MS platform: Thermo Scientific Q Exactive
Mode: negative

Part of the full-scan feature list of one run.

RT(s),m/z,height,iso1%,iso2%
334,215.033,5.8e6,-,-
334,243.055,1.8e6,-,-
337,242.052,2.5e7,-,-
337,359.119,2.2e6,12,-
337,217.030,1.9e6,7,1
337,101.024,1.7e6,-,-
337,179.056,1.9e7,7,-
337,161.045,1.8e6,-,-
338,92.975,7.2e5,-,-
338,131.035,5.3e5,-,-
338,113.025,2.5e6,7,-
338,71.013,1.7e6,-,-
338,240.081,1.2e6,-,-
340,337.044,1.0e6,-,-
340,143.035,1.0e6,8,-
341,125.900,1.4e6,-,-
341,239.077,1.4e7,-,-
341,367.105,1.9e6,12,2
343,87.009,8.5e5,-,-
352,125.900,3.7e6,16,-
354,147.946,1.4e6,6,47
354,179.038,1.1e6,-,-
354,119.017,9.1e5,3,-
354,263.097,5.6e6,12,4
354,147.068,1.1e6,-,-
354,337.054,7.4e5,12,6
356,142.975,2.0e6,-,-
356,132.946,1.4e6,-,-
356,158.994,4.8e6,-,-
356,452.920,2.2e6,15,10
356,310.934,1.1e6,-,-
356,143.970,8.1e5,-,-
356,159.965,7.6e5,-,-
356,452.901,5.7e5,12,31
357,646.876,8.3e5,18,-
358,156.991,5.6e8,5,8
358,254.968,3.9e7,6,13
358,352.945,3.0e7,8,21
358,450.922,8.7e6,9,-
358,548.898,2.4e6,-,-
